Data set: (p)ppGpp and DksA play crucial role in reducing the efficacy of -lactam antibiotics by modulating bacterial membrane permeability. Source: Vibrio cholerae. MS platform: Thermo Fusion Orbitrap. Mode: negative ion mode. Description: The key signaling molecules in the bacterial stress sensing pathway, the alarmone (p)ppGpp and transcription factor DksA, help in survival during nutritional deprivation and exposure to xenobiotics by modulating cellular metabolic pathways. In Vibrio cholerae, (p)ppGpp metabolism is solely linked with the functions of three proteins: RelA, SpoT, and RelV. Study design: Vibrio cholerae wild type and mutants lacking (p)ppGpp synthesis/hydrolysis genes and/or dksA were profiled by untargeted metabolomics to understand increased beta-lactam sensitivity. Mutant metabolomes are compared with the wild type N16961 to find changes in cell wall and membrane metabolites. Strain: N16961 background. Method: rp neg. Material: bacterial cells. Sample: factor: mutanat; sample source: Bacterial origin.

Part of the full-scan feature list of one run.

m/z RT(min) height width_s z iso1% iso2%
90.9957 6.90 1.3e4 11 - - -
157.0505 6.90 1.0e4 239 - - -
389.8925 6.90 4.1e3 12 - - -
223.8396 6.90 3.9e3 14 - - -
622.1194 6.93 4.7e3 34 - - -
303.8962 6.93 4.6e3 25 - - -
227.9668 6.93 4.2e3 83 - - -
357.2146 6.96 1.5e4 7 - - -
209.8339 6.96 4.9e3 18 - - -
456.8615 6.96 4.2e3 69 - - -
289.9343 6.96 3.4e3 11 - - -
475.8374 6.96 3.3e3 18 - - -
140.0352 6.96 2.9e3 21 - - -
516.2676 6.99 1.8e4 7 - - -
112.9990 6.99 1.5e4 28 - - -
225.9267 6.99 8.4e3 126 - - -
447.9186 6.99 4.5e3 60 - - -
615.8441 6.99 4.4e3 21 - - -
498.9160 6.99 4.3e3 25 - - -
201.1132 6.99 4.0e3 34 - - -
342.8967 6.99 3.8e3 21 - - -
243.1716 7.02 1.1e4 7 - - -
162.9398 7.02 5.5e3 172 - - -
169.0870 7.02 3.7e3 14 - - -
416.8469 7.02 3.4e3 30 - - -
339.8779 7.02 2.5e3 16 - - -
91.0144 7.05 1.9e4 34 - - -
269.2125 7.05 4.5e3 12 - - -
146.9439 7.05 4.5e3 51 - - -
329.8492 7.05 3.2e3 23 - - -
134.0471 7.08 3.0e4 161 - - -
165.0192 7.08 2.1e4 18 - - -
154.0144 7.08 1.4e4 23 - - -
114.9896 7.08 7.9e3 23 - - -
159.9862 7.08 4.9e3 43 - - -
139.0400 7.08 4.0e3 11 - - -
673.3156 7.08 3.7e3 9 - - -
140.9860 7.11 1.9e4 296 - - -
212.9792 7.11 1.3e4 67 - - -
91.0116 7.11 1.2e4 53 - - -
176.9603 7.11 5.3e3 122 - - -
330.2037 7.14 3.7e4 7 - - -
168.9893 7.14 2.7e4 85 - - -
136.8630 7.14 6.9e3 35 - - -
349.9123 7.14 5.9e3 154 - - -
151.0400 7.14 4.0e3 23 - - -
112.0038 7.14 3.5e3 21 - - -
401.2409 7.17 3.6e4 7 - - -
709.3586 7.17 1.4e4 11 2 77 -
259.0227 7.17 5.5e3 35 - - -
115.0147 7.17 4.5e3 23 - - -
365.8864 7.17 4.1e3 16 - - -
207.0122 7.19 2.9e4 11 - - -
114.9896 7.19 1.0e4 14 - - -
424.9117 7.19 4.5e3 35 - - -
112.0232 7.19 4.4e3 57 - - -
193.0094 7.19 4.3e3 23 - - -
172.9412 7.19 3.9e3 34 - - -
198.9317 7.19 3.3e3 16 - - -
461.8814 7.19 3.2e3 9 - - -
262.9119 7.19 3.2e3 12 - - -
433.8371 7.19 3.1e3 12 - - -
131.0712 7.22 2.1e4 27 - - -
842.3911 7.22 8.7e3 7 - - -
149.0242 7.22 5.5e3 160 - - -
292.9869 7.22 5.3e3 11 - - -
88.9879 7.22 3.8e3 19 - - -
330.8992 7.22 3.3e3 14 - - -
91.0141 7.25 1.9e4 27 - - -
215.0925 7.25 5.9e3 12 - - -
644.8513 7.25 5.8e3 34 - - -
521.8548 7.25 3.8e3 69 - - -
100.9334 7.28 3.7e4 37 - - -
277.1560 7.28 2.1e4 7 - - -
90.9953 7.28 1.2e4 51 - - -
175.9594 7.28 1.2e4 227 - - -
114.0195 7.28 3.8e3 11 - - -
201.1132 7.28 3.2e3 9 - - -
449.8557 7.28 3.0e3 7 - - -
143.0712 7.31 1.2e4 300 - - -
248.8873 7.31 6.4e3 71 - - -
598.8542 7.31 5.4e3 53 - - -
174.8287 7.31 5.0e3 37 - - -
218.9635 7.31 4.4e3 28 - - -
184.9159 7.31 4.2e3 19 - - -
500.8534 7.31 3.7e3 16 - - -
124.0402 7.31 3.5e3 23 - - -
378.1672 7.34 1.4e4 9 - - -
167.0349 7.34 9.1e3 12 - - -
91.2347 7.34 6.4e3 34 - - -
76.9878 7.34 5.1e3 94 - - -
464.8788 7.34 5.0e3 37 - - -
616.8611 7.34 3.8e3 11 - - -
536.8845 7.34 3.7e3 50 - - -
321.9045 7.34 3.3e3 21 - - -
160.8437 7.34 2.9e3 21 - - -
758.8930 7.37 1.3e4 7 2 69 -
187.0612 7.37 6.1e3 7 - - -
90.7730 7.37 5.6e3 32 - - -
126.9791 7.37 4.9e3 74 - - -
152.9968 7.37 4.1e3 30 - - -
377.0060 7.37 4.0e3 14 - - -
524.8491 7.37 3.9e3 23 - - -
177.0404 7.37 3.5e3 16 - - -
507.8758 7.37 3.5e3 18 - - -
154.9741 7.40 3.0e4 172 - - -
328.2245 7.40 1.8e4 11 - - -
168.8362 7.40 1.5e4 277 - - -
233.1548 7.40 1.2e4 263 - - -
272.9122 7.40 4.3e3 21 - - -
187.9344 7.40 4.1e3 119 - - -
222.9836 7.40 4.1e3 12 - - -
280.9385 7.43 8.2e3 126 - - -
476.8746 7.43 5.2e3 44 - - -
127.0011 7.43 4.8e3 34 - - -
281.0055 7.43 3.8e3 12 - - -
234.9837 7.43 3.3e3 12 - - -
629.3156 7.46 2.3e4 5 - - -
186.1135 7.46 2.1e4 5 - - -
181.9174 7.46 8.7e3 151 - - -
388.8913 7.46 5.2e3 14 - - -
200.9980 7.46 4.9e3 81 - - -
173.5497 7.46 4.7e3 12 - - -
185.9111 7.46 4.0e3 19 - - -
237.0357 7.46 3.7e3 18 - - -
352.8537 7.46 3.7e3 25 - - -
245.8932 7.46 3.3e3 23 - - -
91.2350 7.49 5.7e3 21 - - -
547.8567 7.49 4.9e3 46 - - -
249.9050 7.52 6.8e3 80 - - -
193.0353 7.52 5.4e3 27 - - -
667.8586 7.52 5.3e3 28 - - -
230.9000 7.52 4.4e3 23 - - -
135.0450 7.52 4.1e3 12 - - -
432.8656 7.52 4.0e3 12 - - -
229.9373 7.52 3.9e3 37 - - -
385.8737 7.52 3.6e3 34 - - -
645.2926 7.55 7.9e3 7 - - -
221.9029 7.55 4.1e3 23 - - -
244.9716 7.55 3.3e3 9 - - -
283.0214 7.55 3.3e3 12 - - -
204.9567 7.58 1.1e4 126 - - -
179.0349 7.58 9.0e3 35 - - -
276.9241 7.58 5.9e3 94 - - -
172.8319 7.58 5.8e3 83 - - -
174.8286 7.58 5.8e3 14 - - -
149.0029 7.58 4.8e3 19 - - -
420.8998 7.58 4.6e3 19 - - -
424.9116 7.58 4.3e3 27 - - -
218.9823 7.58 3.4e3 12 - - -
867.9379 7.61 9.8e3 5 - - -
182.9886 7.64 3.2e4 64 - - -
358.1986 7.64 1.6e4 9 - - -
231.9436 7.64 1.2e4 222 - - -
188.9980 7.64 1.0e4 73 - - -
159.0073 7.64 1.0e4 60 - - -
213.0156 7.64 7.6e3 59 - - -
264.9917 7.64 5.9e3 18 - - -
155.0712 7.64 5.5e3 73 - - -
566.9035 7.64 4.3e3 18 - - -
372.9017 7.67 7.3e3 105 - - -
344.9115 7.67 6.9e3 96 - - -
554.8908 7.67 6.6e3 73 - - -
400.9095 7.67 5.9e3 71 - - -
417.8998 7.67 5.1e3 97 - - -
91.0142 7.70 1.7e4 18 - - -
172.9579 7.70 8.1e3 112 - - -
480.8863 7.70 6.9e3 71 - - -
222.9836 7.70 5.4e3 18 - - -
200.9977 7.70 5.3e3 11 - - -
90.7732 7.70 5.1e3 25 - - -
236.9793 7.70 4.6e3 23 - - -
228.9941 7.73 1.2e4 60 - - -
233.0017 7.73 7.8e3 16 - - -
479.8691 7.73 7.3e3 167 - - -
197.0820 7.73 3.9e3 7 - - -
769.3858 7.76 2.2e4 5 - - -
219.0306 7.76 1.3e4 11 - - -
264.9346 7.76 8.7e3 133 - - -
640.8400 7.76 5.6e3 39 - - -
381.8682 7.76 4.5e3 35 - - -
91.0143 7.79 1.9e4 21 - - -
195.0639 7.79 1.7e4 7 - - -
576.8639 7.79 7.5e3 37 - - -
163.0399 7.79 7.0e3 46 - - -
260.0046 7.79 6.6e3 71 - - -
245.9844 7.79 6.5e3 60 - - -
138.0195 7.81 2.1e4 16 - - -
497.3349 7.81 1.8e4 5 - - -
285.0006 7.81 1.2e4 71 - - -
199.0434 7.81 9.6e3 5 - - -
150.9987 7.81 4.6e3 20 - - -
661.7877 7.84 3.5e4 5 - - -
157.0869 7.84 1.2e4 23 - - -
304.9142 7.84 1.0e4 131 - - -
196.9843 7.84 1.0e4 53 - - -
178.9489 7.84 8.6e3 105 - - -
277.9908 7.84 5.1e3 20 - - -
146.9441 7.84 4.3e3 9 - - -
342.2401 7.87 1.4e4 11 - - -
